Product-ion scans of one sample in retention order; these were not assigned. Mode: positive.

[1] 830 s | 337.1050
m=122.0828 h=6, m=133.0747 h=8, m=170.1420 h=11, m=173.0321 h=7, m=209.0080 h=7, m=215.1582 h=8, m=244.9022 h=6, m=295.2206 h=12, m=311.8310 h=7, m=314.2927 h=6, m=318.0147 h=7, m=319.2442 h=7, m=321.2961 h=7, m=335.1480 h=17, m=335.1959 h=8, m=335.2174 h=10, m=335.2631 h=4, m=337.1029 h=100

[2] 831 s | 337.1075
m=99.0822 h=14, m=133.8346 h=15, m=142.9814 h=8, m=151.0967 h=9, m=163.0780 h=9, m=166.1315 h=11, m=170.1888 h=8, m=202.0973 h=12, m=215.1422 h=15, m=221.1249 h=9, m=229.0407 h=11, m=235.1415 h=12, m=250.0517 h=14, m=317.1423 h=12, m=317.2952 h=24, m=319.2450 h=11, m=335.1831 h=11, m=335.2209 h=23, m=335.2737 h=14, m=337.1044 h=100

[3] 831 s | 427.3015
m=109.1014 h=5, m=115.0622 h=5, m=137.0621 h=6, m=165.0932 h=11, m=166.0651 h=5, m=167.0752 h=5, m=170.9948 h=4, m=191.0986 h=2, m=201.1210 h=3, m=202.0855 h=4, m=229.0762 h=3, m=231.1348 h=6, m=241.9985 h=3, m=244.2159 h=3, m=247.1688 h=5, m=261.1855 h=4, m=270.1531 h=3, m=270.3091 h=2, m=273.8824 h=3, m=285.0740 h=3, m=286.2228 h=2, m=315.2493 h=5, m=336.3068 h=3, m=339.0096 h=3, m=364.0776 h=4, m=367.3595 h=3, m=371.1297 h=4, m=385.2478 h=3, m=424.4505 h=3, m=424.4945 h=2, m=425.1735 h=4, m=425.2206 h=3, m=425.2984 h=3, m=425.4189 h=4, m=425.4539 h=13, m=427.3057 h=100

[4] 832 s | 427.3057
m=111.1156 h=7, m=137.0988 h=5, m=149.0872 h=8, m=149.1284 h=5, m=165.0894 h=13, m=194.0955 h=8, m=203.1823 h=8, m=217.1180 h=6, m=237.2104 h=7, m=271.2099 h=6, m=303.3045 h=3, m=367.0255 h=4, m=381.1933 h=5, m=393.2236 h=6, m=400.0068 h=5, m=424.3811 h=3, m=424.4685 h=5, m=425.2029 h=7, m=425.3000 h=4, m=425.3492 h=5, m=425.4488 h=7, m=425.4822 h=9, m=425.5090 h=8, m=427.3045 h=100

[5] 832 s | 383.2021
m=87.0441 h=14, m=121.9494 h=9, m=124.1223 h=7, m=163.0588 h=9, m=171.1175 h=6, m=191.1826 h=8, m=203.1809 h=8, m=207.1596 h=6, m=280.8528 h=9, m=309.1174 h=7, m=338.3471 h=7, m=344.2338 h=11, m=380.9747 h=4, m=381.1918 h=15, m=381.2348 h=7, m=381.2984 h=5, m=383.2074 h=100

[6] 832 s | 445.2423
m=109.1069 h=11, m=139.0771 h=4, m=149.0482 h=6, m=150.9956 h=7, m=170.0328 h=5, m=185.0095 h=5, m=199.0689 h=6, m=201.0215 h=4, m=223.0559 h=10, m=263.2217 h=6, m=299.1595 h=5, m=341.1898 h=9, m=363.9260 h=6, m=399.2185 h=7, m=417.3528 h=5, m=429.3377 h=4, m=443.1116 h=4, m=443.3027 h=19, m=443.3424 h=8, m=443.3917 h=3, m=443.4240 h=8, m=445.2383 h=100

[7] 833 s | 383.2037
m=85.0984 h=10, m=141.0684 h=11, m=167.1477 h=12, m=203.0895 h=7, m=219.1715 h=13, m=327.1442 h=23, m=338.3460 h=9, m=341.1966 h=12, m=367.2625 h=10, m=383.2009 h=100

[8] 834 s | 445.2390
m=87.0454 h=6, m=93.0726 h=9, m=117.0695 h=6, m=119.0871 h=5, m=121.9576 h=6, m=149.0947 h=6, m=156.9861 h=6, m=159.0796 h=6, m=162.0235 h=5, m=162.0684 h=3, m=164.0848 h=6, m=256.0841 h=4, m=341.1986 h=5, m=349.1334 h=5, m=352.1945 h=3, m=356.7669 h=10, m=357.3124 h=3, m=359.0240 h=2, m=363.0251 h=3, m=372.3570 h=4, m=387.1894 h=4, m=399.2271 h=2, m=400.2390 h=5, m=401.9929 h=3, m=406.7631 h=8, m=407.3344 h=3, m=411.2760 h=5, m=425.1842 h=4, m=425.3114 h=4, m=430.0871 h=4, m=442.2911 h=3, m=443.2033 h=10, m=443.2718 h=8, m=443.3344 h=21, m=445.2401 h=100

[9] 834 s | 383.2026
m=127.0757 h=9, m=149.1348 h=9, m=167.1430 h=7, m=176.9825 h=10, m=205.1965 h=9, m=263.1621 h=7, m=281.0255 h=8, m=309.2043 h=7, m=325.2363 h=15, m=327.1415 h=6, m=338.3511 h=6, m=380.1921 h=7, m=383.2055 h=100

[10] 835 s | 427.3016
m=90.9781 h=14, m=113.1326 h=11, m=135.1178 h=10, m=163.1458 h=8, m=166.0693 h=7, m=191.1080 h=8, m=191.1374 h=7, m=205.1127 h=5, m=252.0915 h=9, m=317.8940 h=7, m=339.0211 h=14, m=359.2340 h=8, m=425.2285 h=17, m=425.2853 h=14, m=425.4488 h=23, m=427.3051 h=100

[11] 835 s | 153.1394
m=111.0781 h=3, m=153.1394 h=100

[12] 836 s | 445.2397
m=119.9610 h=4, m=135.0786 h=5, m=136.0398 h=6, m=191.0042 h=4, m=191.1042 h=4, m=193.0495 h=6, m=205.1259 h=4, m=207.8345 h=3, m=209.0787 h=7, m=217.0210 h=4, m=289.0366 h=5, m=289.2867 h=6, m=299.1103 h=5, m=331.1555 h=5, m=347.1960 h=4, m=350.2557 h=3, m=353.2189 h=4, m=400.2404 h=3, m=421.9778 h=7, m=427.3482 h=5, m=429.0768 h=3, m=442.4073 h=4, m=443.1781 h=7, m=443.3076 h=15, m=443.3359 h=18, m=443.4416 h=5, m=445.2393 h=100

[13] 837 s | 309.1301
m=82.9408 h=5, m=209.1556 h=12, m=215.1181 h=8, m=216.1863 h=8, m=222.0724 h=11, m=229.1576 h=10, m=247.2373 h=13, m=268.3027 h=21, m=269.2806 h=9, m=270.2791 h=8, m=307.2078 h=15, m=309.1333 h=100

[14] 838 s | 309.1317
m=195.0193 h=16, m=210.0771 h=11, m=236.1425 h=9, m=247.1651 h=11, m=266.2785 h=6, m=268.3012 h=12, m=307.2715 h=7, m=307.3147 h=12, m=309.1309 h=100

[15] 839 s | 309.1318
m=151.0351 h=11, m=183.0579 h=8, m=239.2072 h=12, m=307.1221 h=5, m=307.1812 h=8, m=307.3150 h=15, m=309.1301 h=100

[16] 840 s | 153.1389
m=152.0474 h=18, m=152.0773 h=6, m=152.1141 h=15, m=153.0447 h=10, m=153.0649 h=27, m=153.0987 h=8, m=153.1383 h=100

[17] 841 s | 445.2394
m=162.0180 h=6, m=195.1379 h=5, m=218.1138 h=3, m=245.1960 h=7, m=259.1694 h=5, m=290.1605 h=8, m=333.1675 h=6, m=339.1721 h=4, m=341.1915 h=5, m=343.1983 h=6, m=368.1981 h=4, m=371.2253 h=6, m=385.3617 h=7, m=399.2282 h=16, m=401.3269 h=6, m=402.9764 h=5, m=424.4786 h=5, m=425.2327 h=7, m=427.2201 h=4, m=438.0963 h=4, m=441.2293 h=3, m=442.1623 h=5, m=442.2880 h=7, m=442.9907 h=4, m=443.2450 h=7, m=443.2826 h=7, m=443.3317 h=29, m=445.2438 h=100

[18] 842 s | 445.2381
m=104.0917 h=5, m=111.0744 h=6, m=137.0979 h=3, m=157.0855 h=5, m=161.1304 h=7, m=188.9901 h=5, m=220.0404 h=7, m=227.0156 h=4, m=302.1064 h=6, m=302.2080 h=5, m=382.2073 h=5, m=399.2338 h=7, m=400.2575 h=3, m=419.9750 h=3, m=420.9989 h=4, m=427.3456 h=4, m=443.1707 h=4, m=443.2060 h=4, m=443.2888 h=20, m=443.3304 h=27, m=445.2412 h=100

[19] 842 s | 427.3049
m=90.9772 h=3, m=97.1024 h=4, m=99.0817 h=4, m=109.0992 h=3, m=111.1015 h=3, m=119.0074 h=4, m=146.8261 h=6, m=149.0222 h=4, m=149.1331 h=3, m=167.0792 h=6, m=175.1299 h=4, m=177.0830 h=4, m=183.0588 h=4, m=205.0987 h=3, m=371.1235 h=3, m=374.2351 h=6, m=385.3888 h=9, m=404.9761 h=3, m=405.9644 h=6, m=424.0048 h=5, m=424.4972 h=3, m=425.3687 h=3, m=425.4642 h=22, m=427.3015 h=100

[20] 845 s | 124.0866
m=123.0885 h=6, m=123.9635 h=2, m=124.0396 h=23, m=124.0865 h=100

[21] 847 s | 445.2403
m=140.0440 h=3, m=199.0730 h=3, m=255.1705 h=3, m=276.0923 h=5, m=306.2559 h=4, m=341.1798 h=4, m=341.2104 h=9, m=353.2286 h=4, m=399.2372 h=17, m=399.8155 h=3, m=400.2339 h=7, m=400.8157 h=5, m=402.7150 h=6, m=429.0892 h=5, m=443.1766 h=2, m=443.2866 h=13, m=443.3360 h=19, m=443.4538 h=3, m=445.2379 h=100

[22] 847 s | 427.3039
m=81.0312 h=5, m=119.9545 h=3, m=149.1328 h=3, m=165.0818 h=3, m=177.0911 h=4, m=180.1832 h=3, m=189.1208 h=2, m=206.9960 h=3, m=207.9762 h=2, m=258.8899 h=3, m=277.1740 h=3, m=283.1392 h=4, m=309.1308 h=2, m=311.3000 h=3, m=331.1936 h=3, m=342.9397 h=3, m=356.9462 h=2, m=383.1958 h=4, m=383.2321 h=3, m=408.3067 h=2, m=412.4165 h=3, m=424.4559 h=2, m=424.4860 h=4, m=424.6993 h=2, m=425.2115 h=4, m=425.2899 h=6, m=425.3304 h=3, m=425.4540 h=7, m=425.4859 h=6, m=427.3054 h=100

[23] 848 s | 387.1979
m=88.1139 h=4, m=147.0474 h=4, m=218.1547 h=6, m=231.1094 h=3, m=273.0936 h=4, m=325.3330 h=5, m=339.3461 h=3, m=341.1950 h=10, m=346.9540 h=4, m=385.2003 h=4, m=385.2557 h=37, m=387.1999 h=100

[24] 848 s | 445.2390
m=82.0719 h=7, m=133.0846 h=4, m=143.0124 h=5, m=163.0067 h=3, m=165.0954 h=6, m=177.1101 h=5, m=178.0906 h=5, m=184.0994 h=7, m=193.0602 h=3, m=195.0744 h=4, m=249.1343 h=6, m=298.1469 h=6, m=302.9287 h=5, m=341.1910 h=14, m=386.2208 h=6, m=399.2432 h=6, m=400.2408 h=8, m=415.2423 h=6, m=441.2299 h=6, m=442.2810 h=3, m=443.2222 h=8, m=443.2848 h=8, m=443.3190 h=16, m=443.3910 h=5, m=443.6583 h=4, m=445.2366 h=100

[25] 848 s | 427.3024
m=118.9728 h=9, m=133.9435 h=5, m=163.9821 h=6, m=171.9641 h=6, m=173.1257 h=7, m=217.0597 h=8, m=242.8404 h=4, m=281.0799 h=5, m=361.2090 h=5, m=363.2159 h=3, m=367.3731 h=3, m=381.6609 h=7, m=410.2941 h=5, m=424.5163 h=5, m=425.2140 h=15, m=425.2917 h=9, m=425.3534 h=7, m=425.4599 h=6, m=427.3038 h=100

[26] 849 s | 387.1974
m=109.0981 h=5, m=117.0524 h=3, m=128.1075 h=6, m=160.1177 h=5, m=190.9072 h=5, m=206.1141 h=4, m=240.9629 h=3, m=281.1509 h=4, m=282.0043 h=5, m=315.1910 h=3, m=315.2657 h=6, m=319.0494 h=4, m=341.1963 h=6, m=342.2064 h=3, m=385.2128 h=8, m=385.2578 h=47, m=387.1989 h=100

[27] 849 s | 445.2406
m=111.1192 h=5, m=242.0374 h=4, m=268.1756 h=4, m=289.2841 h=5, m=311.2695 h=3, m=317.2383 h=4, m=355.2041 h=3, m=357.2043 h=5, m=363.8422 h=8, m=377.2715 h=3, m=388.1971 h=3, m=397.3488 h=5, m=399.2354 h=7, m=419.2006 h=5, m=419.2807 h=6, m=427.3682 h=4, m=429.2843 h=3, m=442.3721 h=5, m=443.2206 h=3, m=443.3191 h=17, m=443.3576 h=8, m=445.2420 h=100

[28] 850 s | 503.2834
m=133.0021 h=5, m=145.9959 h=3, m=169.0767 h=4, m=186.9723 h=4, m=195.0698 h=3, m=207.9973 h=5, m=217.0582 h=6, m=247.0270 h=3, m=311.2260 h=4, m=326.1318 h=2, m=347.2687 h=5, m=353.2137 h=4, m=370.3126 h=3, m=394.9752 h=6, m=435.2355 h=5, m=442.1692 h=5, m=457.2841 h=4, m=459.2901 h=4, m=481.9669 h=6, m=490.1329 h=5, m=496.8957 h=3, m=497.9677 h=2, m=500.2806 h=3, m=500.4352 h=5, m=500.5067 h=3, m=501.1891 h=3, m=501.3032 h=3, m=501.3514 h=6, m=503.2826 h=100

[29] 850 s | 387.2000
m=82.9478 h=6, m=87.0364 h=4, m=167.1430 h=4, m=304.9856 h=4, m=322.8149 h=6, m=327.1194 h=4, m=338.6628 h=5, m=339.3426 h=4, m=341.1438 h=5, m=341.1963 h=11, m=342.1943 h=3, m=351.2551 h=4, m=359.3009 h=2, m=384.2787 h=3, m=385.1993 h=11, m=385.2574 h=44, m=387.1974 h=100

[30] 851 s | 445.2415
m=142.9872 h=4, m=206.0986 h=4, m=239.1582 h=4, m=253.0401 h=2, m=273.1495 h=4, m=306.8832 h=4, m=341.1879 h=5, m=353.2163 h=4, m=359.1996 h=4, m=378.9643 h=4, m=399.2303 h=7, m=400.2446 h=3, m=400.3709 h=2, m=401.2784 h=3, m=406.9450 h=3, m=427.3551 h=4, m=442.4264 h=3, m=443.0527 h=6, m=443.2402 h=6, m=443.2831 h=9, m=443.3327 h=12, m=445.2436 h=100

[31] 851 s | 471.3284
m=80.9497 h=3, m=139.1115 h=2, m=178.1684 h=3, m=195.0697 h=4, m=202.8675 h=3, m=245.1579 h=4, m=271.9575 h=3, m=305.1982 h=2, m=326.1682 h=3, m=328.9869 h=2, m=338.2149 h=3, m=429.6774 h=2, m=450.1600 h=3, m=453.3699 h=3, m=468.3784 h=2, m=468.5430 h=13, m=469.2280 h=5, m=469.3347 h=5, m=471.3296 h=100

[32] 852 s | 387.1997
m=205.1390 h=5, m=227.1782 h=6, m=339.3228 h=5, m=341.0421 h=4, m=341.1936 h=19, m=342.1982 h=3, m=368.2376 h=4, m=385.0498 h=4, m=385.2551 h=81, m=387.2012 h=100

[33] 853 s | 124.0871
m=84.0571 h=1, m=124.0866 h=100

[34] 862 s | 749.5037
m=83.0628 h=6, m=85.0790 h=5, m=87.0564 h=100, m=88.0557 h=12, m=115.0832 h=5, m=117.0886 h=6, m=139.0772 h=5, m=217.1555 h=4, m=280.1654 h=4, m=384.1381 h=4, m=416.8769 h=4, m=432.9269 h=4, m=439.2123 h=7, m=440.2020 h=7, m=495.2659 h=17, m=497.2710 h=6, m=551.3240 h=15, m=552.3351 h=8, m=607.3911 h=15, m=607.6415 h=4, m=608.2543 h=5, m=608.4081 h=7, m=663.4536 h=34, m=664.4630 h=12, m=665.4622 h=4, m=685.4529 h=7, m=686.4514 h=5, m=693.5669 h=19, m=694.5706 h=10, m=743.1886 h=4, m=746.4810 h=5, m=747.2810 h=5, m=747.4858 h=42, m=747.7504 h=5, m=747.9521 h=6, m=749.5027 h=40

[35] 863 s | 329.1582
m=108.9887 h=5, m=139.1510 h=7, m=158.1875 h=9, m=176.1306 h=4, m=234.8918 h=4, m=253.1859 h=7, m=263.8886 h=8, m=283.1451 h=9, m=300.1069 h=7, m=309.1997 h=11, m=313.2650 h=4, m=327.3833 h=5, m=329.1567 h=100

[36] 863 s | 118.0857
m=100.9652 h=6, m=118.0852 h=100

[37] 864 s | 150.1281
m=80.9541 h=6, m=91.0558 h=13, m=131.0888 h=3, m=135.1026 h=5, m=150.1300 h=100

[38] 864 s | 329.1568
m=137.0486 h=8, m=158.0161 h=4, m=184.8824 h=7, m=220.8446 h=7, m=230.1317 h=11, m=239.2405 h=6, m=241.1054 h=7, m=253.8789 h=9, m=263.8841 h=12, m=264.9062 h=12, m=267.0999 h=6, m=281.0481 h=7, m=281.8944 h=6, m=283.1608 h=9, m=285.9220 h=10, m=286.3123 h=8, m=300.2633 h=9, m=327.0220 h=6, m=327.1836 h=15, m=327.2709 h=6, m=327.3519 h=11, m=329.1534 h=100

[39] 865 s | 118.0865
m=100.1079 h=4, m=118.0868 h=100

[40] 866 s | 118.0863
m=116.9691 h=13, m=117.9607 h=6, m=117.9778 h=13, m=118.0851 h=100, m=118.1228 h=8

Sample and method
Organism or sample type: Mus musculus
Mass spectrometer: Bruker impact HD (Q-TOF)
Time: embryonic day 17.5
Material: cecum
Project: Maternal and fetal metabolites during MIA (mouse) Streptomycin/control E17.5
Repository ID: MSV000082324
